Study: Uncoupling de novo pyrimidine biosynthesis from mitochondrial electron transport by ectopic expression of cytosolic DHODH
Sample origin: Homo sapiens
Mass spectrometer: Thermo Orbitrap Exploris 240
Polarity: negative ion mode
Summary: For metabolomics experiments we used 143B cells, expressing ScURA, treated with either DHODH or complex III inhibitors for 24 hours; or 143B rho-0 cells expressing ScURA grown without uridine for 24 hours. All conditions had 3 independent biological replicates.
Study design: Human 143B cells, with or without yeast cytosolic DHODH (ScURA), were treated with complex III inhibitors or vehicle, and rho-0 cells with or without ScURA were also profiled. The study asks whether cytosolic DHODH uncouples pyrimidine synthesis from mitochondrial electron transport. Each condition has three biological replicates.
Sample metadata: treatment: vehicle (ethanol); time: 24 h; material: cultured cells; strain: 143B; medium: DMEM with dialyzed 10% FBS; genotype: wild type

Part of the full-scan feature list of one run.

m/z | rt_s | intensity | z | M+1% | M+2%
184.968 | 1344 | 1.8e5 | - | - | -
60.009 | 1345 | 2.7e5 | - | - | -
185.112 | 1346 | 1.6e5 | - | - | -
102.056 | 1347 | 1.6e5 | - | - | -
166.994 | 1347 | 1.6e5 | - | - | -
213.186 | 1348 | 1.9e5 | - | - | -
184.961 | 1349 | 2.7e5 | - | - | -
430.993 | 1349 | 1.4e5 | - | - | -
61.005 | 1351 | 2.0e5 | - | - | -
61.002 | 1352 | 2.5e5 | - | - | -
312.914 | 1352 | 2.1e5 | - | - | -
61.004 | 1352 | 2.1e5 | - | - | -
244.906 | 1352 | 1.7e5 | - | - | -
87.045 | 1353 | 2.6e5 | - | - | -
84.009 | 1353 | 2.4e5 | - | - | -
60.984 | 1354 | 2.3e5 | - | - | -
205.160 | 1355 | 3.3e5 | - | - | -
178.903 | 1355 | 1.9e5 | - | - | -
165.041 | 1356 | 2.0e5 | - | - | -
285.271 | 1358 | 1.6e5 | - | - | -
325.185 | 1360 | 1.5e5 | - | - | -
60.991 | 1362 | 1.2e6 | - | - | -
61.000 | 1362 | 5.7e5 | - | - | -
60.987 | 1362 | 5.6e5 | - | - | -
269.249 | 1362 | 2.7e5 | - | - | -
199.134 | 1362 | 2.3e5 | - | - | -
143.071 | 1362 | 2.0e5 | - | - | -
199.000 | 1363 | 1.7e5 | - | - | -
184.968 | 1364 | 2.1e5 | - | - | -
430.993 | 1364 | 1.9e5 | - | - | -
178.903 | 1364 | 1.9e5 | - | - | -
169.098 | 1367 | 2.1e5 | - | - | -
205.160 | 1367 | 1.6e5 | - | - | -
290.029 | 1368 | 2.1e5 | - | - | -
140.978 | 1370 | 3.2e5 | - | - | -
115.004 | 1370 | 2.2e5 | - | - | -
115.076 | 1370 | 1.7e5 | - | - | -
400.868 | 1370 | 1.6e5 | - | - | -
71.014 | 1371 | 1.9e5 | - | - | -
213.150 | 1373 | 1.9e5 | - | - | -
430.993 | 1373 | 1.5e5 | - | - | -
157.087 | 1374 | 1.9e5 | - | - | -
60.999 | 1375 | 4.5e5 | - | - | -
206.950 | 1375 | 1.4e5 | - | - | -
226.864 | 1376 | 5.0e5 | - | - | -
143.108 | 1377 | 2.0e5 | - | - | -
